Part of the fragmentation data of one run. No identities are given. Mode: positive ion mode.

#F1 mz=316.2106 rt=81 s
(99.044 4), (105.031 51), (115.038 6), (128.105 4), (149.057 100), (150.062 9), (159.064 16), (176.089 8), (216.121 37), (217.127 5), (316.210 8)

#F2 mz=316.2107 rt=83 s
(99.041 9), (105.031 56), (115.036 9), (149.057 100), (150.060 8), (159.062 25), (176.090 17), (216.121 63), (217.123 5), (316.209 17)

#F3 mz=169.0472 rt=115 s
(68.996 12), (84.957 25), (93.067 5), (97.027 4), (111.006 100), (124.013 10), (126.029 25), (127.032 5), (141.052 31)

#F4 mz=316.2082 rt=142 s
(81.069 8), (102.089 28), (105.031 48), (106.034 5), (115.035 5), (123.114 19), (149.057 100), (150.060 11), (316.211 6)

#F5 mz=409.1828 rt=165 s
(203.050 5), (391.195 20), (409.183 100)

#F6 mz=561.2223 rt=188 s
(195.029 6), (213.042 62), (214.045 3), (231.052 52), (232.052 5), (249.065 39), (250.068 2), (307.115 4), (309.129 4), (337.104 25), (338.102 4), (385.096 2), (387.131 100), (388.135 16), (389.130 4), (405.140 2)

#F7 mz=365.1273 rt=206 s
(95.051 44), (129.054 41), (137.057 75), (193.135 39), (277.068 91), (349.164 92), (349.191 72), (351.191 42), (363.143 83), (363.178 100)

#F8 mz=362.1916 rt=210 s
(107.047 24), (133.083 12), (143.083 13), (178.122 13), (181.049 15), (345.132 16), (360.180 17), (362.192 100)

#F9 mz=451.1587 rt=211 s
(133.063 3), (139.045 3), (167.068 4), (227.037 3), (303.047 3), (449.220 5), (451.158 100)

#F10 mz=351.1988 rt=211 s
(89.060 43), (133.084 34), (142.999 30), (167.065 24), (193.045 40), (221.100 27), (249.109 28), (333.162 29), (333.199 29), (349.165 100), (349.206 31)

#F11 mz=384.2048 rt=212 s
(89.059 2), (121.098 2), (135.080 2), (149.057 4), (250.147 2), (251.071 3), (267.118 3), (359.681 2), (365.191 2), (365.246 2), (381.194 4), (381.222 3), (381.697 3), (382.193 3), (384.205 100)

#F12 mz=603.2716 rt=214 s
(227.058 37), (228.061 4), (245.069 40), (246.073 4), (263.080 29), (264.083 3), (415.165 100), (416.169 22), (417.170 3), (433.175 3)

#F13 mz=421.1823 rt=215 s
(125.094 6), (171.101 4), (215.066 3), (231.052 4), (233.075 100), (234.078 11), (235.126 3), (249.091 3), (251.088 11), (337.159 9), (339.174 5), (355.171 6), (365.152 5), (373.184 5), (383.165 30), (384.168 8), (401.177 5), (421.182 6)

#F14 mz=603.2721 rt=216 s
(181.048 7), (227.059 24), (228.059 9), (245.070 45), (247.093 7), (263.080 35), (263.128 8), (291.121 17), (291.153 8), (305.133 19), (307.152 66), (308.154 15), (323.153 9), (337.105 11), (365.133 12), (415.167 100), (416.170 34), (601.281 17)

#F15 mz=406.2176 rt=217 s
(133.083 41), (134.086 13), (135.077 15), (235.136 13), (243.116 14), (387.204 13), (389.193 17), (390.231 13), (391.208 16), (406.219 100)

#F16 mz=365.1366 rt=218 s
(107.048 26), (153.090 25), (167.071 29), (170.115 26), (171.101 31), (193.077 26), (207.100 27), (211.069 34), (251.092 52), (283.085 29), (303.154 39), (347.179 25), (349.202 44), (363.183 100), (363.223 55)

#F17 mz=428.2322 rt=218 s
(89.058 3), (121.065 2), (133.081 3), (189.043 2), (213.077 2), (227.102 2), (233.071 1), (277.096 2), (293.159 2), (400.069 1), (407.247 1), (425.226 6), (425.720 3), (426.227 2), (426.264 3), (428.231 100)

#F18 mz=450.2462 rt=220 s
(89.059 2), (133.084 1), (145.016 1), (174.070 1), (177.111 1), (183.077 1), (207.056 1), (218.098 1), (233.072 1), (259.082 1), (290.969 1), (301.186 1), (305.166 1), (381.201 1), (447.234 3), (447.738 4), (448.240 1), (450.245 100)

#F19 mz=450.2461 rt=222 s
(89.061 3), (125.096 2), (155.070 3), (161.099 3), (168.079 3), (235.097 3), (267.154 3), (323.120 3), (433.228 3), (433.267 3), (435.240 3), (447.189 3), (448.195 3), (448.242 2), (450.246 100)

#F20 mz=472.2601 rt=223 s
(133.084 3), (144.078 2), (177.116 1), (223.069 3), (233.079 4), (237.090 2), (251.112 1), (260.148 3), (261.108 4), (262.114 2), (263.123 2), (265.138 2), (279.140 2), (447.242 2), (469.252 5), (469.274 5), (469.746 2), (472.260 100)

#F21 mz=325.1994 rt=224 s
(105.033 19), (145.015 8), (149.060 9), (160.992 14), (163.026 7), (179.001 5), (191.077 6), (197.008 6), (207.052 3), (222.082 5), (225.063 4), (230.071 11), (249.041 5), (267.052 6), (285.065 3), (323.149 6), (323.184 14), (325.200 100)

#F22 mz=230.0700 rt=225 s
(77.038 7), (100.990 7), (105.032 71), (106.035 8), (117.000 7), (145.016 9), (147.983 14), (149.059 33), (160.990 100), (161.993 9), (163.027 6), (165.993 9), (179.001 59), (180.004 4), (184.003 4), (197.012 45), (198.016 4), (215.023 19)

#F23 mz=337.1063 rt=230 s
(95.083 8), (129.066 6), (130.064 6), (160.988 7), (183.070 5), (221.079 51), (222.083 9), (235.095 14), (251.125 7), (263.086 12), (277.106 5), (279.116 5), (317.176 8), (321.212 5), (335.117 5), (335.145 8), (335.185 100), (337.107 27)

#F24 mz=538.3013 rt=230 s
(89.058 2), (133.086 2), (144.075 2), (177.109 1), (219.054 1), (233.077 1), (277.087 1), (277.107 1), (305.134 1), (323.153 2), (337.108 2), (477.251 4), (478.248 2), (513.271 1), (535.288 4), (535.795 2), (536.292 4), (538.302 100)

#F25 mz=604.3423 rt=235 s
(80.053 4), (89.059 6), (102.067 3), (131.068 3), (133.085 9), (155.098 2), (177.112 5), (221.138 2), (277.107 3), (305.136 1), (319.119 2), (323.147 2), (349.159 2), (351.180 2), (351.217 2), (401.165 2), (601.340 3), (604.342 100)

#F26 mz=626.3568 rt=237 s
(89.058 5), (124.079 3), (133.084 6), (456.991 3), (477.007 4), (477.997 2), (478.993 3), (541.016 10), (542.016 4), (559.029 4), (622.039 3), (623.040 100), (623.352 2), (624.042 30), (626.356 56)

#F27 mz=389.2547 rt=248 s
(155.040 1), (167.074 1), (187.113 1), (235.092 2), (333.171 1), (373.203 1), (387.287 1), (389.254 100)

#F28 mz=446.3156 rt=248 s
(97.100 6), (101.059 6), (139.073 13), (142.085 35), (143.102 4), (151.075 6), (160.096 100), (161.100 10), (167.070 14), (171.100 7), (227.127 11), (245.138 12), (260.185 7), (314.198 4), (332.208 23), (429.216 5), (444.255 4), (446.311 13)

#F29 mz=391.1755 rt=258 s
(83.086 20), (97.099 20), (125.095 27), (195.110 27), (203.127 13), (204.130 12), (221.114 17), (231.123 22), (233.076 57), (234.086 12), (245.137 17), (277.137 15), (289.145 15), (330.213 14), (355.216 14), (373.208 26), (389.193 100), (391.176 93)

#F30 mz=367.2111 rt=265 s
(107.086 5), (109.100 5), (121.060 6), (137.091 6), (191.109 5), (307.191 10), (313.162 5), (349.191 5), (365.134 11), (365.196 18), (365.233 29), (367.210 100)

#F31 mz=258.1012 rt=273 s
(105.032 100), (142.122 28), (159.033 14), (159.078 14), (160.990 52), (163.074 51), (179.001 26), (197.012 18)

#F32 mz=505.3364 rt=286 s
(107.084 2), (125.090 1), (137.094 1), (145.097 1), (149.057 2), (165.088 2), (207.099 1), (265.103 1), (305.134 2), (351.181 2), (407.248 1), (503.267 5), (503.298 6), (505.335 100)

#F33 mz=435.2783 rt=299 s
(97.063 2), (121.039 5), (125.059 3), (139.049 19), (249.109 3), (251.124 3), (261.219 3), (317.166 3), (335.181 2), (351.180 3), (377.234 2), (391.298 2), (416.279 2), (417.268 5), (419.291 4), (433.182 3), (433.260 23), (435.272 100)

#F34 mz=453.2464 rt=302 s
(83.085 4), (95.083 4), (107.083 4), (125.093 4), (135.116 4), (149.059 4), (171.099 4), (207.128 4), (209.112 5), (211.087 4), (267.117 5), (351.207 4), (393.159 6), (450.261 5), (451.265 26), (451.320 8), (453.246 100)

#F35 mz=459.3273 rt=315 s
(114.090 2), (138.125 3), (161.131 2), (175.106 3), (188.008 3), (209.116 3), (251.173 2), (310.230 3), (311.243 2), (347.106 2), (365.158 2), (412.285 4), (442.304 2), (457.224 3), (457.264 3), (457.311 11), (459.326 100)

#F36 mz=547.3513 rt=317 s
(81.033 10), (125.093 25), (149.055 12), (171.098 17), (172.102 11), (189.109 12), (227.123 11), (233.077 15), (245.133 15), (279.188 10), (337.103 15), (359.242 17), (369.223 11), (387.235 25), (544.326 12), (545.264 28), (545.309 49), (545.353 100)

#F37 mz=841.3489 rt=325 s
(105.067 2), (279.169 3), (339.193 6), (399.214 3), (481.218 2), (541.235 5), (601.260 5), (602.272 1), (661.278 7), (662.285 2), (721.306 16), (722.305 9), (723.302 2), (781.328 38), (782.334 13), (783.329 4), (839.529 3), (841.347 100)

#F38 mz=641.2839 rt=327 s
(171.097 10), (227.058 12), (227.127 62), (228.130 16), (245.066 19), (263.080 14), (301.093 10), (397.148 12), (415.159 14), (437.184 9), (438.194 10), (453.178 95), (454.183 12), (471.190 25), (638.371 13), (639.334 21), (639.387 8), (641.280 100)

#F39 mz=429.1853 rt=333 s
(121.026 6), (149.059 11), (187.142 7), (209.073 13), (221.113 12), (265.140 14), (269.196 8), (307.145 27), (308.152 8), (333.073 11), (334.082 6), (335.187 7), (351.181 15), (353.198 10), (371.206 7), (409.106 8), (427.263 10), (429.186 100)

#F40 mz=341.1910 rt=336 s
(83.083 7), (105.029 9), (119.083 5), (123.078 5), (145.098 9), (163.072 12), (171.112 5), (269.132 7), (285.128 22), (286.131 8), (339.245 23), (341.192 100)

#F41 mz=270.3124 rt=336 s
(102.122 5), (126.090 3), (158.188 4), (184.204 5), (186.219 83), (187.225 16), (270.312 100)

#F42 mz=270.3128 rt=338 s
(91.055 5), (186.218 51), (270.312 100)

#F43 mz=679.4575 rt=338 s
(125.091 3), (245.112 2), (335.219 4), (337.099 4), (337.227 3), (357.198 4), (363.120 6), (365.126 5), (365.189 4), (365.229 4), (366.134 2), (366.195 2), (676.426 4), (677.365 5), (677.444 11), (679.459 100)

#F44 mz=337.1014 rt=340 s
(77.035 1), (105.031 18), (106.034 4), (149.057 11), (150.060 5), (151.062 1), (160.987 7), (161.992 2), (178.999 7), (180.002 3), (182.993 1), (197.009 4), (215.020 2), (216.026 1), (249.040 1), (267.049 1), (285.060 1), (337.101 100)

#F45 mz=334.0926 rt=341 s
(77.036 3), (105.031 72), (106.034 4), (149.056 100), (150.060 10), (160.988 36), (161.991 2), (178.998 28), (180.002 2), (197.009 19), (215.019 8), (249.040 5), (267.050 5), (285.061 2)

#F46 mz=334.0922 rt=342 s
(77.036 3), (105.031 70), (106.034 5), (149.056 100), (150.060 8), (160.988 34), (161.991 3), (178.998 28), (197.009 18), (215.020 8), (249.040 5), (267.050 5)

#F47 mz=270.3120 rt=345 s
(100.108 1), (102.124 3), (114.124 1), (184.203 3), (186.218 31), (187.222 4), (270.312 100)

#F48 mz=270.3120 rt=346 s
(85.099 1), (102.125 3), (133.062 1), (184.203 3), (186.218 30), (187.222 4), (188.225 1), (270.312 100)

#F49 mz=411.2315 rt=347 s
(97.098 4), (105.032 7), (107.082 5), (133.062 40), (149.058 14), (409.296 6), (411.230 100)

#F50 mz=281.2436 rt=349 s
(69.068 21), (79.051 13), (81.067 41), (83.083 24), (91.052 17), (93.067 21), (95.083 100), (97.098 18), (105.066 15), (107.082 17), (109.098 59), (119.082 17), (121.099 19), (133.097 37), (135.114 21), (147.113 20), (161.130 14), (245.220 13)

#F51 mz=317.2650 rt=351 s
(81.067 9), (95.083 10), (97.098 4), (105.031 50), (106.034 7), (107.083 4), (109.098 5), (119.083 4), (123.113 4), (133.098 6), (135.113 4), (137.092 3), (141.124 3), (147.113 5), (149.056 100), (150.060 9), (155.141 3), (245.218 3)

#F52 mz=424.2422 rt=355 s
(93.068 7), (97.064 5), (98.983 6), (109.101 5), (264.262 15), (265.249 100), (266.251 16), (267.255 5), (307.130 5), (357.145 12), (404.273 6), (422.296 5)

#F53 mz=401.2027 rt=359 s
(105.031 6), (133.098 7), (133.970 5), (241.145 6), (271.070 8), (289.082 11), (296.288 100), (297.294 19), (311.188 11), (345.138 45), (359.141 6), (399.307 5), (401.201 86)

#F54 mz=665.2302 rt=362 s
(227.128 4), (293.172 8), (311.182 11), (336.219 4), (337.101 26), (338.099 5), (351.112 20), (351.208 5), (352.114 4), (357.143 49), (358.146 7), (605.339 4), (623.349 5), (641.365 5), (661.890 5), (662.393 5), (663.420 100), (665.236 6)

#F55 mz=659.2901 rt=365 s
(163.065 4), (163.146 4), (277.210 5), (289.114 9), (293.171 4), (317.197 7), (319.217 3), (321.172 4), (337.101 27), (339.181 6), (345.174 100), (346.177 20), (357.141 13), (377.217 5), (475.230 4), (656.396 6), (657.355 10)

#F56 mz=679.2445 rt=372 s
(163.071 3), (335.213 8), (337.099 100), (337.196 2), (338.102 20), (339.105 2), (365.130 71), (366.134 16), (367.133 2), (676.391 10), (676.898 7), (677.398 5)

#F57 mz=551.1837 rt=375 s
(105.030 12), (149.055 100), (150.059 12), (193.081 8)

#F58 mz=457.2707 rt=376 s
(147.113 1), (149.057 1), (197.130 1), (233.148 1), (313.154 2), (314.170 1), (351.143 1), (416.350 1), (417.351 1), (419.166 1), (437.176 1), (454.182 5), (454.830 1), (455.189 3), (455.298 1), (455.335 1), (457.270 100)

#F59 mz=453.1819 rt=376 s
(135.075 2), (136.918 4), (140.064 2), (145.118 2), (154.929 3), (155.069 2), (331.147 6), (351.143 2), (365.133 2), (369.156 3), (371.158 6), (372.156 2), (401.159 2), (419.173 3), (451.167 2), (451.250 2), (451.299 2), (453.181 100)

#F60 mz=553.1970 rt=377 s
(105.031 1), (106.046 8), (149.056 6), (221.076 4), (233.073 2), (239.085 2), (333.089 21), (334.094 3), (370.293 2), (388.301 2), (431.162 1), (493.234 2), (550.320 1), (550.383 1), (551.312 9), (551.555 1), (551.651 4), (553.197 100)

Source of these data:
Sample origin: Homo sapiens
MS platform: maXis
Clinical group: pregnant
Method: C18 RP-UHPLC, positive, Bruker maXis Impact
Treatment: before probiotic supplement
Material: rectal swab
Data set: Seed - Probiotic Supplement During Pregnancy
